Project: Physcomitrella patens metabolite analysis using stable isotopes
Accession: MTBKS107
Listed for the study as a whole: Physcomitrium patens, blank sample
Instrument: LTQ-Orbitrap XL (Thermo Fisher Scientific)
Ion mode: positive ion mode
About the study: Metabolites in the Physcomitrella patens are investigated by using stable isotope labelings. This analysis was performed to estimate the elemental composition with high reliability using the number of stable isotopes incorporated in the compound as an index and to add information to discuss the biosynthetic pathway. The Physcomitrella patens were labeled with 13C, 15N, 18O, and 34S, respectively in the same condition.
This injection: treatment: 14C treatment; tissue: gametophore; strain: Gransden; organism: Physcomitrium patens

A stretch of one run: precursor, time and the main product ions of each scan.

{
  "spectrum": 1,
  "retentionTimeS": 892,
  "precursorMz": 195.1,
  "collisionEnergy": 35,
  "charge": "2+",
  "MZ": [332.3, 331.3, 305.3, 304.3, 303.2, 302.4, 225.2, 224.1, 126.1, 108.0, 107.1, 60.0, 59.1, 58.1],
  "abundance": [35, 43, 21, 63, 100, 39, 46, 40, 30, 42, 73, 29, 22, 22]
}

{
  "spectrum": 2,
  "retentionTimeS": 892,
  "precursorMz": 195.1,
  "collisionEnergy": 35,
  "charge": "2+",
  "MZ": [333.3, 332.3, 305.3, 304.3, 303.3, 226.2, 225.2, 224.3, 126.1, 109.0, 108.1, 107.0, 60.1, 59.1],
  "abundance": [40, 55, 43, 100, 49, 47, 44, 21, 25, 22, 45, 55, 27, 28]
}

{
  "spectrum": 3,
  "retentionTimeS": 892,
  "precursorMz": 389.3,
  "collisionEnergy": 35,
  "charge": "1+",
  "MZ": [330.2, 302.3, 260.2],
  "abundance": [100, 13, 61]
}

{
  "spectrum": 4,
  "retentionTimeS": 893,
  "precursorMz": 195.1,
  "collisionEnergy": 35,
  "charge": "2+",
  "MZ": [334.3, 333.3, 306.2, 305.2, 304.3, 303.6, 227.3, 226.2, 225.2, 109.0, 108.0, 107.0, 60.0, 59.0],
  "abundance": [35, 59, 42, 100, 42, 24, 21, 37, 25, 29, 52, 33, 23, 25]
}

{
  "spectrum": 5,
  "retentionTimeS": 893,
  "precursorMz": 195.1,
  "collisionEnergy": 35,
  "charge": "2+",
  "MZ": [332.4, 331.3, 330.2, 304.3, 303.3, 302.2, 225.3, 224.2, 126.1, 108.0, 107.0, 60.0, 59.0, 58.1],
  "abundance": [33, 27, 31, 32, 55, 100, 22, 63, 24, 18, 77, 19, 24, 18]
}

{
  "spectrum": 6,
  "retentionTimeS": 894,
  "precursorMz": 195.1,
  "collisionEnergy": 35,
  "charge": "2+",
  "MZ": [333.2, 332.3, 331.2, 305.3, 304.3, 303.2, 302.2, 225.2, 224.2, 108.2, 107.1, 60.0, 59.1, 58.1],
  "abundance": [27, 36, 40, 22, 53, 100, 41, 47, 27, 43, 66, 24, 27, 21]
}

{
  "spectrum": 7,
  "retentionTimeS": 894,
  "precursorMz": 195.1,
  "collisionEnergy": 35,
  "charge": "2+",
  "MZ": [333.2, 332.3, 305.2, 304.3, 303.3, 226.2, 225.2, 126.1, 109.1, 108.1, 107.0, 60.1, 59.1, 58.0],
  "abundance": [30, 47, 61, 100, 53, 45, 43, 20, 27, 55, 45, 25, 23, 22]
}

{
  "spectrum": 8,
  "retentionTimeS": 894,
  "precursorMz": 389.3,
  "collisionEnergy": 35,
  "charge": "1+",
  "MZ": [330.3, 302.3, 260.2],
  "abundance": [100, 10, 59]
}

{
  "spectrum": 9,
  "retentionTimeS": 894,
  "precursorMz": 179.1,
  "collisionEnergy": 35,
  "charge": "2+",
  "MZ": [299.2, 298.2, 288.3, 287.3, 286.2, 271.3, 270.1, 171.4, 156.3, 155.4, 73.1, 72.1, 60.1, 59.1],
  "abundance": [6, 7, 39, 89, 100, 11, 13, 11, 15, 57, 13, 61, 5, 9]
}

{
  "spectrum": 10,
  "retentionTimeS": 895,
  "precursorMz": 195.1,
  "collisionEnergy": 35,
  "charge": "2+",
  "MZ": [332.3, 331.4, 330.2, 304.2, 303.2, 302.3, 225.2, 224.2, 126.2, 108.0, 107.1, 60.1, 59.1, 58.2],
  "abundance": [20, 25, 39, 28, 53, 100, 23, 54, 25, 23, 76, 23, 20, 27]
}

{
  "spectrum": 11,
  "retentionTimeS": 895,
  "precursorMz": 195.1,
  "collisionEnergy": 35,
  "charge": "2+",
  "MZ": [333.3, 332.3, 331.3, 304.3, 303.2, 302.2, 225.2, 224.2, 126.1, 108.0, 107.0, 60.1, 59.0, 58.1],
  "abundance": [19, 34, 45, 59, 100, 25, 45, 36, 24, 45, 65, 20, 20, 20]
}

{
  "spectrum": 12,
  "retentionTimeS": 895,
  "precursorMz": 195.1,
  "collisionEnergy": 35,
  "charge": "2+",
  "MZ": [334.2, 333.3, 332.3, 305.3, 304.3, 303.3, 226.2, 225.2, 126.1, 109.1, 108.0, 107.0, 60.1, 59.0],
  "abundance": [20, 28, 57, 52, 100, 46, 40, 38, 22, 22, 47, 43, 24, 28]
}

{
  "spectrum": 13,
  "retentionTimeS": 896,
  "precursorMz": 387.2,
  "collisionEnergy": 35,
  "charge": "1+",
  "MZ": [330.2, 302.3, 260.2],
  "abundance": [100, 14, 65]
}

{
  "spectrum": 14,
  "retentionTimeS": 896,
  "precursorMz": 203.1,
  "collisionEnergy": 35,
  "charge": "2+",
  "MZ": [348.3, 174.7, 172.2],
  "abundance": [6, 16, 100]
}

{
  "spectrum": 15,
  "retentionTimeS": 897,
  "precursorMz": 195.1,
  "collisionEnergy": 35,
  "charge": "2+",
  "MZ": [332.2, 331.3, 330.3, 304.3, 303.2, 302.3, 225.2, 224.2, 126.1, 108.1, 107.0, 60.1, 59.1, 58.0],
  "abundance": [17, 29, 34, 28, 48, 100, 27, 54, 27, 22, 70, 19, 24, 20]
}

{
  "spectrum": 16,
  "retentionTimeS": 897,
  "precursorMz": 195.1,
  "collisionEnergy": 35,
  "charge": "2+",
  "MZ": [333.4, 332.2, 331.3, 304.3, 303.3, 302.4, 225.2, 224.2, 126.1, 108.0, 107.1, 60.0, 59.0, 58.0],
  "abundance": [23, 37, 42, 55, 100, 38, 43, 33, 23, 40, 63, 19, 27, 20]
}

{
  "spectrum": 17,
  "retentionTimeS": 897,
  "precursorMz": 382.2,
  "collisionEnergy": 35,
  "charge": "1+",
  "MZ": [220.1],
  "abundance": [100]
}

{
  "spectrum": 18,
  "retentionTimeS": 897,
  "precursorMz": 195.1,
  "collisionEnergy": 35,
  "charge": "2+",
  "MZ": [333.3, 332.3, 305.3, 304.3, 303.3, 226.2, 225.2, 127.2, 126.1, 108.1, 107.0, 60.0, 59.0, 58.0],
  "abundance": [35, 38, 54, 100, 40, 38, 41, 19, 21, 51, 46, 24, 26, 19]
}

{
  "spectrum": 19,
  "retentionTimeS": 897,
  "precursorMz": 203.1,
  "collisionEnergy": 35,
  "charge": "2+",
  "MZ": [348.2, 174.7, 172.2],
  "abundance": [5, 14, 100]
}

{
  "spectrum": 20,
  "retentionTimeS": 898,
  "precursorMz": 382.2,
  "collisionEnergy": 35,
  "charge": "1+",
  "MZ": [220.1],
  "abundance": [100]
}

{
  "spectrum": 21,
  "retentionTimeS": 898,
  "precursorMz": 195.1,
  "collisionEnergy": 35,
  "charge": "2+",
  "MZ": [332.2, 331.2, 330.3, 304.2, 303.2, 302.2, 225.2, 224.2, 126.1, 108.1, 107.0, 60.1, 59.0, 58.0],
  "abundance": [18, 31, 43, 23, 59, 100, 20, 61, 29, 13, 77, 21, 26, 18]
}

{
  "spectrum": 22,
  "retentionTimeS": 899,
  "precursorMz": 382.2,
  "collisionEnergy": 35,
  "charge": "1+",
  "MZ": [221.1, 220.1],
  "abundance": [85, 100]
}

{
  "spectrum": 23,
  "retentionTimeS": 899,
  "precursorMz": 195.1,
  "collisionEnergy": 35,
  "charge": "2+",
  "MZ": [332.3, 331.3, 305.3, 304.3, 303.3, 302.3, 225.2, 224.2, 126.1, 108.1, 107.1, 60.1, 59.0, 58.0],
  "abundance": [29, 49, 17, 55, 100, 27, 42, 32, 22, 39, 58, 24, 20, 18]
}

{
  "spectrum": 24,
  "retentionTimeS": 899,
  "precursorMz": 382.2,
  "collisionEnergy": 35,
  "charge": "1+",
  "MZ": [366.3, 222.1, 221.1, 220.1],
  "abundance": [6, 69, 100, 60]
}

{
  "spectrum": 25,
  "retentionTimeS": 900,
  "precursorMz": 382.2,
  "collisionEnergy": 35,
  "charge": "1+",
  "MZ": [220.1],
  "abundance": [100]
}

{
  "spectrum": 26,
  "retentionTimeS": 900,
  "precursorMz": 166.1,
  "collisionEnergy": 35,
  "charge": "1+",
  "MZ": [149.1, 120.0],
  "abundance": [5, 100]
}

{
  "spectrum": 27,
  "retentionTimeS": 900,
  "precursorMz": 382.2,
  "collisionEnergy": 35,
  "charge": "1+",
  "MZ": [221.2, 220.2],
  "abundance": [86, 100]
}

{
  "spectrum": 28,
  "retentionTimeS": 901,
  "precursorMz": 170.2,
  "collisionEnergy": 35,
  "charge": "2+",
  "MZ": [281.2, 280.3, 266.3, 253.3, 252.2, 239.3, 238.2, 210.3, 141.3, 140.6, 124.1, 60.0, 59.0, 58.1],
  "abundance": [17, 33, 7, 35, 100, 5, 9, 5, 5, 10, 6, 20, 38, 24]
}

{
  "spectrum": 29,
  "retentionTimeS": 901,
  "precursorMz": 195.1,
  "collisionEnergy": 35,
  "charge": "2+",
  "MZ": [332.3, 331.2, 330.2, 304.3, 303.3, 302.2, 225.2, 224.2, 126.0, 108.1, 107.0, 60.1, 59.0, 58.0],
  "abundance": [18, 32, 39, 15, 56, 100, 17, 58, 28, 18, 76, 20, 23, 22]
}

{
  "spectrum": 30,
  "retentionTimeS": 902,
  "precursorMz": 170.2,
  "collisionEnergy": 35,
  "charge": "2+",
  "MZ": [282.3, 281.3, 280.3, 266.3, 255.3, 254.2, 253.2, 252.2, 238.3, 140.7, 123.1, 60.0, 59.0, 58.1],
  "abundance": [16, 21, 29, 8, 12, 35, 57, 100, 12, 12, 14, 38, 49, 33]
}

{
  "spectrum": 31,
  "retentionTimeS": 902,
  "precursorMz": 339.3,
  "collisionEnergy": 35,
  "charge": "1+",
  "MZ": [280.3, 252.4, 210.2],
  "abundance": [100, 8, 47]
}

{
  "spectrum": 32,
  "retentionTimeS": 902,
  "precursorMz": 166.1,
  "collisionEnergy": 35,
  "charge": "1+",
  "MZ": [120.0],
  "abundance": [100]
}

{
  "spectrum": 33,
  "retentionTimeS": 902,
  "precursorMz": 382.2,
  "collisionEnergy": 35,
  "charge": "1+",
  "MZ": [220.1],
  "abundance": [100]
}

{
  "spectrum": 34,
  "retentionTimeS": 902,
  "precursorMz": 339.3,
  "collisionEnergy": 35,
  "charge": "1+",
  "MZ": [281.2, 280.3, 253.3, 211.2, 210.3],
  "abundance": [100, 34, 9, 37, 31]
}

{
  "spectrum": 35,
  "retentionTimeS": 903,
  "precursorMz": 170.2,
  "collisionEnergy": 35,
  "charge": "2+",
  "MZ": [283.3, 282.3, 281.2, 280.3, 255.2, 254.2, 253.2, 252.2, 238.3, 140.8, 123.2, 60.1, 59.0, 58.0],
  "abundance": [9, 17, 25, 33, 11, 37, 63, 100, 15, 23, 9, 39, 59, 41]
}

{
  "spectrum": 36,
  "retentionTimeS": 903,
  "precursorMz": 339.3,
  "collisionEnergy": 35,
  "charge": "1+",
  "MZ": [280.2, 252.3, 210.2],
  "abundance": [100, 7, 51]
}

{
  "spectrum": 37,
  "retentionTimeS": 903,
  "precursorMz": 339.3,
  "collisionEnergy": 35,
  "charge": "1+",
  "MZ": [281.2, 280.2, 253.2, 211.2, 210.2],
  "abundance": [100, 29, 8, 35, 27]
}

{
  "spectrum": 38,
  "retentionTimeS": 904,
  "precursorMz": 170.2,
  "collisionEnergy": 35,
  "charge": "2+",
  "MZ": [284.3, 283.3, 282.2, 281.4, 256.2, 255.3, 254.3, 253.2, 240.2, 141.4, 61.1, 60.0, 59.0, 58.0],
  "abundance": [11, 20, 39, 11, 8, 42, 100, 60, 10, 17, 11, 35, 46, 25]
}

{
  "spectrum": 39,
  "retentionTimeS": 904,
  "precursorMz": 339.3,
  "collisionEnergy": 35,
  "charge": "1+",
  "MZ": [282.3, 281.4, 280.5, 254.3, 253.3, 212.2, 211.2, 210.2],
  "abundance": [100, 58, 8, 7, 5, 27, 39, 17]
}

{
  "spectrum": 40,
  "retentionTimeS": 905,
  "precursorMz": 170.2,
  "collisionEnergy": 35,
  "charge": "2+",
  "MZ": [282.3, 281.3, 280.3, 266.2, 255.4, 254.3, 253.3, 252.2, 239.3, 238.2, 140.9, 60.0, 59.0, 58.0],
  "abundance": [17, 19, 32, 8, 10, 33, 67, 100, 7, 9, 16, 31, 52, 34]
}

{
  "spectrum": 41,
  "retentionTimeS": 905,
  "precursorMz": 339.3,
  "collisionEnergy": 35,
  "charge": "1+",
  "MZ": [280.2, 252.3, 210.2],
  "abundance": [100, 7, 50]
}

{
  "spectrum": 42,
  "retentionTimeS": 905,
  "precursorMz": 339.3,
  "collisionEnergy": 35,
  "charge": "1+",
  "MZ": [281.2, 280.2, 253.3, 211.2, 210.2],
  "abundance": [100, 24, 8, 33, 28]
}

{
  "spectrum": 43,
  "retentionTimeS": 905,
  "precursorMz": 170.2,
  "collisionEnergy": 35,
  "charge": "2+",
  "MZ": [283.3, 282.2, 281.2, 256.2, 255.3, 254.2, 253.3, 252.5, 240.4, 141.7, 61.1, 60.0, 59.0, 58.0],
  "abundance": [20, 39, 13, 10, 46, 100, 55, 13, 10, 14, 13, 45, 55, 30]
}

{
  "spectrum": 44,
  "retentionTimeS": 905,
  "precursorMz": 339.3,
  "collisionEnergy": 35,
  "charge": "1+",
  "MZ": [282.3, 281.3, 280.5, 254.3, 253.3, 212.2, 211.2, 210.2],
  "abundance": [100, 49, 9, 6, 5, 24, 38, 15]
}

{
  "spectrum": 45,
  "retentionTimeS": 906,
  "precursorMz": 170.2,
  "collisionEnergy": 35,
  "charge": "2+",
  "MZ": [283.3, 282.3, 281.3, 280.3, 266.2, 254.2, 253.2, 252.2, 239.3, 238.2, 140.8, 60.0, 59.0, 58.0],
  "abundance": [7, 15, 18, 33, 9, 29, 53, 100, 8, 15, 18, 33, 58, 37]
}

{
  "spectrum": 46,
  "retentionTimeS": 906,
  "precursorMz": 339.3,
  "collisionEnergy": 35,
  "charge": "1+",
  "MZ": [280.3, 252.4, 210.2],
  "abundance": [100, 9, 52]
}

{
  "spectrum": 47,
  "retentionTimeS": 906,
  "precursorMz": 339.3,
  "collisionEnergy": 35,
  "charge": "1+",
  "MZ": [281.3, 280.4, 253.3, 211.2, 210.2],
  "abundance": [100, 49, 8, 37, 33]
}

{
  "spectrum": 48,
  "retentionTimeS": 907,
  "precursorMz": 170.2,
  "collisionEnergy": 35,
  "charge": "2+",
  "MZ": [283.3, 282.3, 281.3, 256.3, 255.2, 254.3, 253.3, 252.3, 240.3, 141.4, 61.0, 60.0, 59.0, 58.0],
  "abundance": [26, 34, 13, 10, 44, 100, 65, 11, 13, 17, 12, 49, 56, 30]
}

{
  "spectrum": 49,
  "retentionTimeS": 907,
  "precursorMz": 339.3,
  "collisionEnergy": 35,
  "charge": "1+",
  "MZ": [282.3, 281.3, 280.5, 254.3, 253.3, 212.2, 211.3, 210.2],
  "abundance": [100, 59, 15, 6, 5, 24, 40, 18]
}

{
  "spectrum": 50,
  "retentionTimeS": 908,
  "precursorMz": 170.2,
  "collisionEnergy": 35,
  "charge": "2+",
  "MZ": [282.3, 281.3, 280.2, 266.2, 254.3, 253.3, 252.2, 239.2, 238.2, 140.9, 123.2, 60.1, 59.1, 58.0],
  "abundance": [14, 21, 31, 7, 24, 57, 100, 7, 10, 13, 9, 28, 53, 37]
}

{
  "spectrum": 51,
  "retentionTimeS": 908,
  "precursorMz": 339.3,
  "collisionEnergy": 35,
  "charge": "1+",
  "MZ": [280.2, 252.3, 210.2],
  "abundance": [100, 7, 48]
}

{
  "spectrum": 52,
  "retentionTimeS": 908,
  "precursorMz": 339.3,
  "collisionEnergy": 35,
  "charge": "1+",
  "MZ": [281.3, 280.4, 253.3, 211.2, 210.2],
  "abundance": [100, 34, 7, 35, 29]
}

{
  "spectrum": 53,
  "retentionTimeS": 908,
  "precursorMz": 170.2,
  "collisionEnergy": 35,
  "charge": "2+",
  "MZ": [284.3, 283.3, 282.3, 281.3, 255.3, 254.2, 253.3, 252.3, 240.4, 141.5, 61.1, 60.0, 59.0, 58.0],
  "abundance": [11, 31, 31, 11, 45, 100, 57, 11, 10, 17, 13, 45, 51, 28]
}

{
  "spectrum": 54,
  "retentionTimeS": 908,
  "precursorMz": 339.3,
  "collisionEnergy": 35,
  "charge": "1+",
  "MZ": [282.3, 281.2, 280.5, 254.3, 253.3, 212.2, 211.2, 210.2],
  "abundance": [100, 41, 9, 7, 5, 24, 33, 13]
}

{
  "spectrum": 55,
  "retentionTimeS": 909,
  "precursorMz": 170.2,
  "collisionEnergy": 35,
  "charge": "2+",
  "MZ": [282.3, 281.3, 280.3, 266.3, 254.3, 253.3, 252.2, 238.3, 140.7, 123.1, 122.2, 60.0, 59.0, 58.0],
  "abundance": [15, 18, 32, 7, 23, 67, 100, 11, 18, 16, 7, 37, 56, 35]
}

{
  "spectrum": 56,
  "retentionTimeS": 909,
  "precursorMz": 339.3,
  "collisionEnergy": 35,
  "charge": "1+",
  "MZ": [280.2, 252.3, 210.2],
  "abundance": [100, 7, 51]
}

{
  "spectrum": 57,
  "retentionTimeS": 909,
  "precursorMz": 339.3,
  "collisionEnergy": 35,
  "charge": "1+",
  "MZ": [281.3, 280.4, 253.3, 211.2, 210.1],
  "abundance": [100, 38, 8, 40, 30]
}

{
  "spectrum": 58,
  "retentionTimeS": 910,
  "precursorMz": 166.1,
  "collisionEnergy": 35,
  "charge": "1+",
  "MZ": [149.1, 120.1],
  "abundance": [4, 100]
}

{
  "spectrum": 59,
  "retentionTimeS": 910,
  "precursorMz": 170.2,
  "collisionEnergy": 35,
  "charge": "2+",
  "MZ": [283.3, 282.3, 281.2, 256.3, 255.2, 254.3, 253.4, 252.2, 240.3, 141.5, 61.1, 60.0, 59.0, 58.1],
  "abundance": [20, 38, 12, 9, 40, 100, 65, 9, 9, 15, 10, 47, 54, 30]
}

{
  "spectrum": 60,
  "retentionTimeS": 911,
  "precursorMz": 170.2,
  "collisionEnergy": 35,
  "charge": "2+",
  "MZ": [282.3, 281.3, 280.3, 266.2, 254.2, 253.3, 252.3, 238.2, 140.8, 124.2, 123.1, 60.0, 59.0, 58.0],
  "abundance": [13, 23, 34, 9, 28, 54, 100, 10, 11, 7, 17, 32, 53, 35]
}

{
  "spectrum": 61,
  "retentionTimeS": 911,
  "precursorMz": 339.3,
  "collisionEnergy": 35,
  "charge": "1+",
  "MZ": [280.3, 252.2, 210.2],
  "abundance": [100, 8, 52]
}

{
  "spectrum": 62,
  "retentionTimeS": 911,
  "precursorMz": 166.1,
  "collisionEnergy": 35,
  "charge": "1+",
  "MZ": [120.1],
  "abundance": [100]
}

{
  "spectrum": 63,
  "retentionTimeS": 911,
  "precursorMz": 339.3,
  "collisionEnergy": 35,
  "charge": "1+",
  "MZ": [281.3, 280.4, 253.4, 211.2, 210.2],
  "abundance": [100, 33, 7, 38, 28]
}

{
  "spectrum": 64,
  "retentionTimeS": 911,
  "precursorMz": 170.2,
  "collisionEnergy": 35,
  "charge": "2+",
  "MZ": [283.3, 282.3, 281.3, 256.3, 255.2, 254.2, 253.3, 240.3, 239.2, 141.7, 61.1, 60.1, 59.0, 58.0],
  "abundance": [28, 36, 16, 16, 55, 100, 52, 13, 11, 29, 15, 45, 64, 33]
}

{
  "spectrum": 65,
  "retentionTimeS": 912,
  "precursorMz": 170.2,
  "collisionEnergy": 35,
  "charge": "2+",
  "MZ": [283.3, 282.3, 281.3, 280.3, 266.4, 254.3, 253.3, 252.2, 238.2, 140.9, 123.1, 60.1, 59.0, 58.0],
  "abundance": [7, 12, 22, 28, 7, 27, 56, 100, 11, 13, 10, 32, 49, 34]
}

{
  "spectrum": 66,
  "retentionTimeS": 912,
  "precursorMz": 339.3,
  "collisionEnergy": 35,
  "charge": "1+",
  "MZ": [280.2, 252.2, 210.2],
  "abundance": [100, 7, 47]
}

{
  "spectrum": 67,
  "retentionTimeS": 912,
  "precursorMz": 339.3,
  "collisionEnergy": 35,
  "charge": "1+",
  "MZ": [281.3, 280.2, 253.3, 211.2, 210.2],
  "abundance": [100, 26, 7, 37, 27]
}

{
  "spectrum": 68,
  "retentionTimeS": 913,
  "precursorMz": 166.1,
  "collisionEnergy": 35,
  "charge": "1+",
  "MZ": [149.0, 120.1],
  "abundance": [5, 100]
}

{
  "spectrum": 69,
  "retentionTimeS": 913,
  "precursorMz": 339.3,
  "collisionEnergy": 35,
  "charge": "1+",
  "MZ": [282.3, 281.3, 280.5, 254.3, 212.2, 211.2, 210.2],
  "abundance": [100, 45, 10, 7, 23, 35, 14]
}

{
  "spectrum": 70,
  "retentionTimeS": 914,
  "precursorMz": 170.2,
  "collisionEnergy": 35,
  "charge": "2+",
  "MZ": [283.3, 282.2, 281.3, 280.3, 254.2, 253.3, 252.2, 238.2, 140.9, 123.1, 122.1, 60.1, 59.0, 58.0],
  "abundance": [7, 17, 21, 32, 27, 57, 100, 13, 15, 11, 6, 36, 50, 31]
}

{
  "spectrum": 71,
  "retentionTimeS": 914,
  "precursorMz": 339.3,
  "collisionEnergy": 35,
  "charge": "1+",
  "MZ": [280.3, 252.3, 210.2],
  "abundance": [100, 7, 48]
}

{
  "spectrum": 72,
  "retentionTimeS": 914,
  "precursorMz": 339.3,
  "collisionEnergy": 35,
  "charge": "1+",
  "MZ": [281.3, 280.4, 253.4, 211.2, 210.3],
  "abundance": [100, 35, 7, 37, 30]
}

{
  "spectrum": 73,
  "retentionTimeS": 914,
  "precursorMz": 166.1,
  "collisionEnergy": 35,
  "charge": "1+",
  "MZ": [120.0],
  "abundance": [100]
}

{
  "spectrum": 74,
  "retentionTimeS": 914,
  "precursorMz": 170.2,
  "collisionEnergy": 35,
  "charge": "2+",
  "MZ": [284.3, 283.3, 282.3, 281.4, 268.3, 255.2, 254.3, 253.2, 240.2, 141.4, 61.0, 60.0, 59.0, 58.0],
  "abundance": [12, 19, 43, 13, 9, 44, 100, 56, 13, 18, 12, 44, 51, 28]
}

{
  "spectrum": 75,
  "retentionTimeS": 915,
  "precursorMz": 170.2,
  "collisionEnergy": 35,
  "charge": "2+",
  "MZ": [283.3, 282.3, 281.3, 280.4, 266.2, 255.3, 254.2, 253.2, 252.3, 238.3, 140.9, 60.1, 59.0, 58.0],
  "abundance": [9, 16, 16, 29, 8, 9, 26, 56, 100, 12, 17, 35, 51, 34]
}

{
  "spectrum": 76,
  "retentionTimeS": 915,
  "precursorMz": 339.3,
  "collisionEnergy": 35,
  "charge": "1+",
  "MZ": [280.3, 252.3, 210.2],
  "abundance": [100, 6, 48]
}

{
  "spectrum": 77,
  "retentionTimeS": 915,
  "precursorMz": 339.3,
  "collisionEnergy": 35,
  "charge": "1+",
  "MZ": [281.3, 280.5, 253.3, 211.2, 210.2],
  "abundance": [100, 45, 7, 36, 33]
}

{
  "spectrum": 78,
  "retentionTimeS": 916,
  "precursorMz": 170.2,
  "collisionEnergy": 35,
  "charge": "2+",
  "MZ": [284.3, 283.3, 282.3, 281.5, 255.2, 254.2, 253.3, 252.5, 240.3, 141.8, 61.1, 60.0, 59.0, 58.0],
  "abundance": [11, 26, 39, 9, 46, 100, 55, 9, 9, 23, 13, 50, 62, 26]
}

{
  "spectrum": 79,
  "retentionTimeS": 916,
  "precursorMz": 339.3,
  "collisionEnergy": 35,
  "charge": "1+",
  "MZ": [282.3, 281.4, 280.5, 254.4, 253.3, 212.2, 211.2, 210.2],
  "abundance": [100, 50, 6, 7, 4, 29, 36, 14]
}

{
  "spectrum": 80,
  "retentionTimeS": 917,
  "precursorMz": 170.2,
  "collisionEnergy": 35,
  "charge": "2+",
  "MZ": [282.3, 281.2, 280.3, 266.2, 255.3, 254.2, 253.3, 252.3, 239.3, 238.2, 140.8, 60.0, 59.0, 58.1],
  "abundance": [12, 20, 26, 7, 8, 28, 58, 100, 9, 10, 18, 35, 50, 33]
}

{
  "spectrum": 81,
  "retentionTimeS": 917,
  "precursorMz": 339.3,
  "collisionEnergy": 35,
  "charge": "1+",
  "MZ": [280.3, 252.3, 210.2],
  "abundance": [100, 8, 50]
}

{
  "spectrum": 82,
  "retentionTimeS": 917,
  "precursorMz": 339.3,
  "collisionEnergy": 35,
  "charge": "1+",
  "MZ": [281.3, 280.4, 253.3, 211.2, 210.2],
  "abundance": [100, 33, 6, 38, 30]
}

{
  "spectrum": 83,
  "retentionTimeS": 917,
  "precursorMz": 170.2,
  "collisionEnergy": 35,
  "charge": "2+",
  "MZ": [284.4, 283.3, 282.3, 281.2, 255.3, 254.3, 253.2, 252.3, 240.3, 141.4, 61.1, 60.0, 59.0, 58.0],
  "abundance": [11, 23, 36, 10, 44, 100, 43, 12, 13, 16, 13, 45, 52, 27]
}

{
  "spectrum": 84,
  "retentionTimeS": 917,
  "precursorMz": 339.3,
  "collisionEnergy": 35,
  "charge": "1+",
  "MZ": [282.3, 281.4, 280.4, 254.4, 253.3, 212.2, 211.2, 210.2],
  "abundance": [100, 68, 10, 6, 5, 32, 40, 19]
}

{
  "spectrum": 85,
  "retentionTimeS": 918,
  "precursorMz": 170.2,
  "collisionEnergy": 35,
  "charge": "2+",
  "MZ": [282.2, 281.3, 280.3, 266.1, 255.3, 254.2, 253.3, 252.3, 239.3, 238.3, 140.8, 60.1, 59.0, 58.0],
  "abundance": [13, 22, 32, 7, 7, 27, 57, 100, 8, 13, 18, 35, 48, 34]
}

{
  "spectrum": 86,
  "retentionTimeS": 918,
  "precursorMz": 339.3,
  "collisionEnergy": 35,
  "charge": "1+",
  "MZ": [280.2, 252.4, 210.2],
  "abundance": [100, 8, 50]
}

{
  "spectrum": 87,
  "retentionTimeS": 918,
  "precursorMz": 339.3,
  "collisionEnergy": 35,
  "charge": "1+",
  "MZ": [281.3, 280.3, 253.3, 211.2, 210.2],
  "abundance": [100, 40, 7, 33, 33]
}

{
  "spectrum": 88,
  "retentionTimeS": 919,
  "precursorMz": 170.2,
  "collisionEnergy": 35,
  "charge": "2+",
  "MZ": [283.4, 282.3, 281.3, 256.2, 255.3, 254.3, 253.2, 252.2, 240.2, 239.3, 141.7, 60.1, 59.0, 58.0],
  "abundance": [23, 36, 9, 11, 47, 100, 50, 9, 15, 16, 16, 42, 58, 32]
}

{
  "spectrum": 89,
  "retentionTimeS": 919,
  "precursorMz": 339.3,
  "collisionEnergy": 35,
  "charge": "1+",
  "MZ": [282.3, 281.3, 280.4, 254.3, 253.3, 212.2, 211.3, 210.2],
  "abundance": [100, 56, 10, 6, 6, 22, 37, 18]
}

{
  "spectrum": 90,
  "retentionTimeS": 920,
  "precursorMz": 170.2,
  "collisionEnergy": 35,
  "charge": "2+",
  "MZ": [282.3, 281.3, 280.3, 266.2, 255.2, 254.3, 253.3, 252.2, 239.3, 238.2, 140.8, 60.0, 59.0, 58.0],
  "abundance": [14, 18, 25, 6, 10, 31, 53, 100, 12, 19, 11, 34, 53, 37]
}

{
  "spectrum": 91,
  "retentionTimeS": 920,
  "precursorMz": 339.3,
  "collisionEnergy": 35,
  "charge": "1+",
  "MZ": [280.2, 252.2, 210.2],
  "abundance": [100, 7, 45]
}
